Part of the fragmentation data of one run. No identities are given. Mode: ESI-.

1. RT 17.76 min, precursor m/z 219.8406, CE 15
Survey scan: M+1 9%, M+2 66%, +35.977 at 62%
main peaks [> 15 %]: m/z 138.943 / 140.955 / 141.865 / 166.864 / 168.871 / 174.915 / 184.946 / 185.872 / 201.831 / 203.828

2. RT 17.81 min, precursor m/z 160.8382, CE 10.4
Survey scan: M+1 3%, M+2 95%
main peaks [> 15 %]: m/z 116.917 / 119.009 / 160.836
other peaks [≤ 15 %]: m/z 140.941 / 143.867

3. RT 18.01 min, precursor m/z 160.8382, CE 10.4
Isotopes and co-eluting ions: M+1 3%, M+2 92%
main peaks [> 15 %]: m/z 160.837
other peaks [≤ 15 %]: m/z 116.899

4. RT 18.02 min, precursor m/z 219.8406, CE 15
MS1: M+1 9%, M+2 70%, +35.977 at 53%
main peaks [> 15 %]: m/z 138.938 / 166.863 / 174.919 / 177.835 / 184.870 / 184.946 / 185.871 / 201.830 / 202.833 / 203.825

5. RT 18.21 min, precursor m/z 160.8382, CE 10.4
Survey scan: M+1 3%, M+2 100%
main peaks [> 15 %]: m/z 118.921 / 120.935 / 158.908 / 160.837
other peaks [≤ 15 %]: m/z 127.870 / 142.933

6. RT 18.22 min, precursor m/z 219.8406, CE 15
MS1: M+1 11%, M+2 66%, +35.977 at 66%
main peaks [> 15 %]: m/z 138.962 / 147.884 / 156.944 / 166.860 / 184.946 / 185.872 / 201.831 / 202.828 / 203.810 / 203.827

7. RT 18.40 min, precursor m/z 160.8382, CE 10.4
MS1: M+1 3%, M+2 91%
main peaks [> 15 %]: m/z 160.835
other peaks [≤ 15 %]: m/z 116.908

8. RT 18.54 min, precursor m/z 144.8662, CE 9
main peaks [> 15 %]: m/z 102.029 / 144.866

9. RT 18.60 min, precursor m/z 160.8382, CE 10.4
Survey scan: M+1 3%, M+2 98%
main peaks [> 15 %]: m/z 160.838
other peaks [≤ 15 %]: m/z 118.918 / 143.854

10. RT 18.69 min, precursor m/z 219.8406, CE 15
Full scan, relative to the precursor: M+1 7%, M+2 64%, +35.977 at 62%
main peaks [> 15 %]: m/z 138.938 / 140.960 / 166.862 / 174.916 / 184.946 / 201.830 / 203.802 / 203.829
other peaks [≤ 15 %]: m/z 156.953 / 219.838

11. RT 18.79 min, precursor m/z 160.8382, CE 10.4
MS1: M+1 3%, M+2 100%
main peaks [> 15 %]: m/z 120.927 / 129.866 / 160.839
other peaks [≤ 15 %]: m/z 117.989

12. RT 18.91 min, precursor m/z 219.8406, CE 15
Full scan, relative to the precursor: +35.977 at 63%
main peaks [> 15 %]: m/z 138.941 / 154.991 / 156.907 / 158.945 / 166.863 / 167.860 / 174.913 / 184.947 / 201.829 / 203.830

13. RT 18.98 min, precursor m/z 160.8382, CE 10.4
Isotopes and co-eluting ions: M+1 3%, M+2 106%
main peaks [> 15 %]: m/z 118.902 / 120.935 / 160.835

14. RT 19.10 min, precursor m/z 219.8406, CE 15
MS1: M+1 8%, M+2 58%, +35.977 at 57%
main peaks [> 15 %]: m/z 156.909 / 166.862 / 174.918 / 184.946 / 201.829 / 202.826 / 203.826
other peaks [≤ 15 %]: m/z 118.921 / 185.875 / 219.844

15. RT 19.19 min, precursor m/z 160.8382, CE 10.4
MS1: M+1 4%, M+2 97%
main peaks [> 15 %]: m/z 160.839
other peaks [≤ 15 %]: m/z 140.925

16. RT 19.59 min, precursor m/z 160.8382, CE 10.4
main peaks [> 15 %]: m/z 127.871 / 142.970 / 160.839
other peaks [≤ 15 %]: m/z 142.995

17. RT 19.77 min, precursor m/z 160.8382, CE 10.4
main peaks [> 15 %]: m/z 118.986 / 160.839
other peaks [≤ 15 %]: m/z 116.906 / 118.920

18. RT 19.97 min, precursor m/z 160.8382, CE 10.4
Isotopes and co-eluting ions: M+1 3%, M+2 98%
main peaks [> 15 %]: m/z 118.918 / 160.838
other peaks [≤ 15 %]: m/z 116.924

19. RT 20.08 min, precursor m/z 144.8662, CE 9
main peaks [> 15 %]: m/z 100.949 / 102.029 / 102.967 / 144.864

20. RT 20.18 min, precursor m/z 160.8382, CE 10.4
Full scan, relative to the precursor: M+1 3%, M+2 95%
main peaks [> 15 %]: m/z 118.923 / 160.838
other peaks [≤ 15 %]: m/z 117.011 / 129.858

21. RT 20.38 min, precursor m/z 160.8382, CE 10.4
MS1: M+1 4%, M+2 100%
main peaks [> 15 %]: m/z 118.016 / 160.839
other peaks [≤ 15 %]: m/z 118.895

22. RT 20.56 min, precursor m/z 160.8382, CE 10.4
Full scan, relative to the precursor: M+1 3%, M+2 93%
main peaks [> 15 %]: m/z 119.002 / 143.885 / 160.838
other peaks [≤ 15 %]: m/z 116.921 / 118.914 / 119.020

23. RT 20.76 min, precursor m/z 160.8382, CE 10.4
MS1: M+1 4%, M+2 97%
main peaks [> 15 %]: m/z 116.911 / 160.837

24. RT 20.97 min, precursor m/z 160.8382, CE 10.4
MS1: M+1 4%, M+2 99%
main peaks [> 15 %]: m/z 117.921 / 118.028 / 118.922 / 118.986 / 132.932 / 133.060

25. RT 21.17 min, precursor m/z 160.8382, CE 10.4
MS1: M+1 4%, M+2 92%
main peaks [> 15 %]: m/z 118.918 / 160.837
other peaks [≤ 15 %]: m/z 129.862

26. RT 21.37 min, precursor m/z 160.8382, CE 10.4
main peaks [> 15 %]: m/z 116.900 / 160.835
other peaks [≤ 15 %]: m/z 118.027

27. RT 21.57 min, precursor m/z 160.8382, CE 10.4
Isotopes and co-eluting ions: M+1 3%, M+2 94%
main peaks [> 15 %]: m/z 160.839
other peaks [≤ 15 %]: m/z 118.028 / 119.031 / 143.863

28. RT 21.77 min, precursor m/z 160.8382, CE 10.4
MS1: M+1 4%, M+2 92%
main peaks [> 15 %]: m/z 118.028 / 160.839

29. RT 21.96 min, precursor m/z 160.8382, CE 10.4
main peaks [> 15 %]: m/z 116.921 / 119.031 / 160.839
other peaks [≤ 15 %]: m/z 118.027 / 126.849

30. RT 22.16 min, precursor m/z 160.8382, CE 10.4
main peaks [> 15 %]: m/z 118.026 / 118.905 / 143.859 / 160.839
other peaks [≤ 15 %]: m/z 116.923

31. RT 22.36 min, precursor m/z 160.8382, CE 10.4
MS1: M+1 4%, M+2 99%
main peaks [> 15 %]: m/z 116.925 / 118.023 / 142.970 / 160.838

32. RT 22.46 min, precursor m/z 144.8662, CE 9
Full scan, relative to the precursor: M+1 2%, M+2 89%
main peaks [> 15 %]: m/z 144.867
other peaks [≤ 15 %]: m/z 102.949

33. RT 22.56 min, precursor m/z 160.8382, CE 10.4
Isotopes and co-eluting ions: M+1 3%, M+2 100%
main peaks [> 15 %]: m/z 116.895 / 142.971 / 160.837
other peaks [≤ 15 %]: m/z 118.019

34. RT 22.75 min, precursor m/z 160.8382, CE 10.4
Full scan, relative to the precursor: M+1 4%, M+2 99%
main peaks [> 15 %]: m/z 118.028 / 122.892 / 133.025 / 160.837
other peaks [≤ 15 %]: m/z 116.885 / 121.058 / 145.879

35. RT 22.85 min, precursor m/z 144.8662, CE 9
main peaks [> 15 %]: m/z 102.032 / 116.993 / 144.867
other peaks [≤ 15 %]: m/z 100.949 / 102.951

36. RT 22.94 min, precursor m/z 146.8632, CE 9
main peaks [> 15 %]: m/z 104.958 / 146.863
other peaks [≤ 15 %]: m/z 115.909

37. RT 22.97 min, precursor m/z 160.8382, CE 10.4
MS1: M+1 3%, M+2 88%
main peaks [> 15 %]: m/z 160.839
other peaks [≤ 15 %]: m/z 116.921 / 118.023

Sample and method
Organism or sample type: Homo sapiens
Instrument: Agilent 6550 QTOF
Study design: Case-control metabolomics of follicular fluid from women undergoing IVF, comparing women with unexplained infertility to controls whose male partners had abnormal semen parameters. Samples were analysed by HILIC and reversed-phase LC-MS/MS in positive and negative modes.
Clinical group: unexplained infertility
Method: RPLC negative mode
Material: follicular fluid
Run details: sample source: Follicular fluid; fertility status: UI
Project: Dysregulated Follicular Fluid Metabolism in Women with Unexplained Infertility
